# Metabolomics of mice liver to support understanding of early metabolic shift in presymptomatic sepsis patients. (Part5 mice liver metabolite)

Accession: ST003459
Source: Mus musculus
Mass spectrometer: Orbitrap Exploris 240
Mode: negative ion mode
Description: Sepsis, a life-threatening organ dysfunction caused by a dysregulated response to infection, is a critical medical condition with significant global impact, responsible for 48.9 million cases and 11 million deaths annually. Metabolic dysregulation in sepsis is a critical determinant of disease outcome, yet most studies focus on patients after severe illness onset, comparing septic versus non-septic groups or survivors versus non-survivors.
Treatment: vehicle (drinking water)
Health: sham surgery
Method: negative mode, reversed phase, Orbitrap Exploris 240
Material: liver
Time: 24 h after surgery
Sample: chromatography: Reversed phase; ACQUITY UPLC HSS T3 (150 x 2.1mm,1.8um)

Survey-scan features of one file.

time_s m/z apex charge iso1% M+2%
419 626.302 9.9e4 - - -
419 380.196 7.5e4 - - -
419 873.464 6.5e4 - - -
419 127.076 1.4e5 - - -
419 334.177 1.2e5 - - -
419 213.113 1.0e5 - - -
419 540.304 1.0e5 - - -
419 303.135 9.6e4 - - -
420 172.098 2.3e5 1 11 -
420 378.217 2.0e5 - - -
420 350.151 1.4e5 - - -
420 405.236 1.3e5 - - -
420 318.192 1.3e5 - - -
420 726.405 1.2e5 - - -
420 199.043 9.6e4 - - -
420 103.040 8.7e4 - - -
420 598.308 7.3e4 - - -
420 196.025 6.8e4 - - -
420 380.213 6.3e4 - - -
420 625.393 5.7e4 - - -
420 484.315 5.4e4 - - -
420 543.260 4.7e4 - - -
420 189.077 4.6e4 - - -
420 522.257 4.4e4 - - -
421 244.985 2.1e5 - - -
421 415.235 1.3e5 - - -
421 468.283 1.3e5 1 32 -
421 500.309 1.1e5 - - -
421 614.303 1.1e5 - - -
421 180.989 1.0e5 - - -
421 536.287 6.6e4 - - -
421 111.082 5.4e4 - - -
421 563.305 5.3e4 - - -
421 163.040 5.0e4 - - -
421 137.024 9.5e4 - - -
421 559.292 8.6e4 - - -
421 261.134 8.1e4 - - -
421 503.180 6.5e4 - - -
422 439.293 1.2e5 1 26 -
422 606.399 9.5e4 - - -
422 241.054 6.7e4 - - -
423 670.361 2.4e5 1 39 -
423 798.419 9.2e4 - - -
423 157.087 8.2e4 - - -
423 501.218 7.4e4 - - -
423 423.202 5.8e4 - - -
423 676.330 4.9e4 - - -
423 225.008 4.5e4 - - -
423 563.234 3.3e5 1 22 -
423 624.323 2.5e5 1 32 -
423 557.331 2.0e5 - - -
423 449.241 1.9e5 - - -
423 485.217 1.7e5 - - -
423 546.307 1.4e5 1 31 -
423 512.237 1.3e5 - - -
423 510.331 1.2e5 - - -
423 573.326 1.0e5 - - -
423 556.336 9.6e4 - - -
423 495.246 8.7e4 - - -
423 499.239 6.5e4 - - -
423 487.214 6.4e4 - - -
423 334.036 5.7e4 - - -
424 561.254 1.8e5 1 31 -
424 490.268 1.3e5 1 28 -
424 364.188 1.0e5 - - -
424 392.183 9.3e4 - - -
424 487.306 7.9e4 - - -
424 447.262 7.3e4 - - -
424 497.335 7.0e4 - - -
424 285.080 6.0e4 - - -
424 514.325 5.7e4 - - -
424 217.108 5.7e4 - - -
425 410.189 2.8e5 1 16 34
425 437.208 2.3e5 1 17 -
425 493.267 1.1e5 1 23 -
425 463.220 1.1e5 - - -
425 483.239 1.0e5 1 35 -
425 510.257 8.8e4 - - -
425 749.431 7.8e4 1 41 -
425 461.244 7.6e4 - - -
425 405.215 5.5e4 - - -
425 101.981 5.0e4 - - -
425 668.219 2.6e5 1 29 -
425 825.420 2.2e5 2 81 -
425 230.986 1.2e5 - - -
425 441.308 1.1e5 - - -
425 255.087 8.2e4 - - -
426 227.093 2.9e5 - - -
426 182.989 7.0e4 - - -
426 852.918 6.9e4 - - -
426 378.204 6.7e4 - - -
427 261.134 3.1e5 - - -
427 471.265 2.8e5 1 21 -
427 488.252 1.5e5 1 27 -
427 702.347 1.0e5 - - -
427 585.258 9.4e4 - - -
427 163.929 8.3e4 - - -
427 962.008 8.3e4 2 95 -
427 751.397 7.9e4 2 79 -
427 408.195 7.0e4 - - -
427 696.893 6.7e4 - - -
428 619.297 2.7e5 - - -
428 541.282 2.2e5 - - -
428 505.304 1.4e5 - - -
428 568.299 1.4e5 - - -
428 253.145 7.1e4 - - -
428 234.924 5.6e4 - - -
428 303.138 4.4e4 - - -
429 443.288 1.3e5 - - -
429 350.981 8.3e4 - - -
429 352.978 7.0e4 - - -
429 213.015 6.4e4 - - -
429 146.966 4.6e4 - - -
429 557.281 4.5e4 - - -
429 185.845 4.4e4 - - -
429 102.949 3.4e5 - - -
429 486.207 2.4e5 - - -
429 192.993 1.2e5 - - -
429 435.209 6.3e4 - - -
430 548.323 2.7e5 1 27 -
430 558.351 2.7e5 - - -
430 512.346 2.5e5 1 26 -
430 575.342 1.7e5 - - -
430 714.522 1.6e5 - - -
430 394.229 1.3e5 - - -
430 598.219 1.2e5 - - -
430 571.329 1.2e5 - - -
430 498.330 9.6e4 - - -
430 159.916 9.0e4 - - -
430 424.243 7.7e4 - - -
430 492.231 6.0e4 - - -
430 257.151 4.7e4 - - -
431 552.214 3.2e5 1 30 -
431 666.207 2.3e5 1 25 -
431 376.224 2.3e5 - - -
431 485.223 2.2e5 1 15 -
431 588.191 2.2e5 1 31 34
431 407.207 1.7e5 - - -
431 615.210 1.5e5 - - -
431 415.238 1.4e5 1 20 99
431 371.230 1.3e5 - - -
431 434.226 1.1e5 - - -
431 195.103 1.0e5 - - -
431 611.197 8.6e4 - - -
431 861.975 8.1e4 2 65 -
431 151.113 8.0e4 - - -
431 490.217 6.9e4 - - -
431 83.014 5.1e4 - - -
431 800.435 4.9e4 - - -
431 409.203 4.2e4 - - -
431 582.276 6.9e4 - - -
431 398.191 6.7e4 - - -
431 527.270 6.7e4 - - -
431 514.289 6.6e4 - - -
431 531.279 5.0e4 - - -
431 330.204 4.4e4 - - -
431 219.066 4.3e4 - - -
432 529.228 5.7e4 - - -
433 197.963 9.9e4 - - -
434 406.198 2.8e5 - - -
435 211.098 3.2e5 1 14 -
435 185.082 1.5e5 - - -
435 183.005 1.2e5 - - -
435 167.108 9.1e4 - - -
435 360.239 4.7e4 - - -
435 249.032 1.4e5 - - -
435 557.331 7.7e4 - - -
435 720.353 7.1e4 - - -
435 593.308 7.1e4 - - -
435 730.382 7.0e4 - - -
435 603.336 7.0e4 - - -
435 684.375 6.5e4 - - -
435 747.373 6.4e4 - - -
435 671.323 6.0e4 - - -
435 798.369 5.4e4 - - -
436 309.963 3.2e5 1 14 6
436 390.240 2.1e5 1 16 -
436 299.934 1.0e5 - - -
436 243.124 4.8e4 - - -
436 504.233 4.7e4 - - -
437 209.079 8.1e4 - - -
437 287.022 6.6e4 - - -
437 299.096 6.5e4 - - -
437 119.907 6.2e4 - - -
437 328.026 5.0e4 - - -
437 130.936 4.9e4 - - -
437 241.039 2.1e5 - - -
437 339.956 2.0e5 - - -
437 125.097 1.5e5 - - -
437 332.020 1.0e5 - - -
437 224.027 8.7e4 - - -
437 225.025 5.9e4 - - -
437 329.927 5.2e4 - - -
438 155.071 6.7e4 - - -
439 255.070 6.6e4 - - -
439 424.225 5.3e4 - - -
439 543.244 4.2e4 - - -
439 503.252 2.7e5 1 29 -
439 348.051 8.6e4 - - -
440 402.261 8.2e4 - - -
